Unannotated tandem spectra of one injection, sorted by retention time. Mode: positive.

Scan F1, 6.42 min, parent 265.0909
m/z 115.055  10, 117.069  32, 145.064  88, 146.065  12, 147.086  5, 155.062  8, 156.059  7, 173.059  100, 174.064  15, 175.073  8, 190.062  88, 191.063  10, 202.065  7, 203.069  12, 205.086  22, 206.089  5, 217.083  49, 218.092  5

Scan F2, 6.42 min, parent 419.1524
m/z 81.035  7, 145.063  10, 167.070  60, 173.060  66, 190.061  15, 203.069  16, 205.086  100, 206.088  11, 217.085  56, 218.091  9, 235.097  16, 247.094  21, 265.103  8, 315.084  10, 330.110  47, 331.111  10, 351.127  11, 383.156  15

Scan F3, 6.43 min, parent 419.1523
m/z 167.071  66, 168.071  12, 173.060  57, 174.061  10, 187.075  14, 190.062  12, 203.068  16, 205.085  100, 206.088  15, 217.086  55, 235.097  17, 247.093  15, 315.086  8, 330.109  51, 331.115  16, 343.111  10, 351.125  9, 383.144  10

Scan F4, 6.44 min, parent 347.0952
m/z 79.053  4, 103.055  12, 107.050  8, 131.049  100, 132.052  10, 135.045  15, 163.037  13

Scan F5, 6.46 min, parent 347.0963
m/z 103.053  12, 107.050  8, 131.048  100, 132.053  9, 135.044  9, 163.040  16

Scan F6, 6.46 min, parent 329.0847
m/z 79.055  6, 103.053  17, 107.051  6, 131.050  100, 132.053  9, 135.044  14, 163.041  7, 181.052  5, 315.090  12, 316.095  4

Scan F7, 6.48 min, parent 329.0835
m/z 79.058  6, 103.056  8, 107.049  5, 131.049  100, 132.054  10, 135.042  15, 163.040  6, 181.050  5, 315.082  12, 316.085  6

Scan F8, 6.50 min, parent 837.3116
m/z 167.070  6, 205.085  37, 206.085  5, 217.086  8, 235.094  32, 236.099  5, 265.107  100, 266.109  23, 330.108  20, 331.115  6, 383.146  10, 401.160  59, 402.167  11, 419.165  6, 420.169  6

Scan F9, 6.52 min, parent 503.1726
m/z 85.027  28, 97.029  8, 137.059  100, 138.062  10, 145.053  8, 147.083  8, 161.066  11, 163.075  12, 175.076  41, 176.076  10, 199.079  9, 263.158  8, 279.099  16, 291.104  11, 292.100  8, 311.128  23, 323.127  16, 324.125  10

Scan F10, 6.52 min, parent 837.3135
m/z 205.085  36, 206.085  6, 235.097  28, 236.095  7, 247.091  6, 265.107  100, 266.114  17, 330.109  13, 331.125  4, 369.133  10, 370.133  5, 383.158  6, 384.153  5, 401.158  65, 402.160  17, 419.173  11, 419.224  5, 420.176  5

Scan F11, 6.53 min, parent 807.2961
m/z 167.070  10, 180.150  6, 205.084  37, 206.089  8, 235.094  43, 236.098  5, 264.095  5, 265.107  100, 266.118  19, 330.114  6, 369.127  6, 371.146  22, 372.147  8, 383.141  7, 389.147  8, 401.159  32, 402.155  5, 419.158  7

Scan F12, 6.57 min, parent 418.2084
m/z 118.066  23, 167.069  64, 173.058  65, 181.047  9, 187.076  9, 190.061  19, 203.072  19, 205.087  100, 217.086  57, 234.111  10, 235.095  23, 247.097  16, 265.113  13, 296.200  18, 330.107  35, 351.120  9, 356.222  13, 374.233  13

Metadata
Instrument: micrOTOF-Q II
Study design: Leaf extracts of 291 species and subspecies of the plant tribe Myoporeae, mainly Eremophila, were profiled by untargeted LC-MS/MS to build a molecular network of chemical diversity. Samples are grouped by phylogenetic clade, leaf traits, pollination, distribution and traditional use. Pooled QC samples are included.
Sample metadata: run type: pooled QC
Data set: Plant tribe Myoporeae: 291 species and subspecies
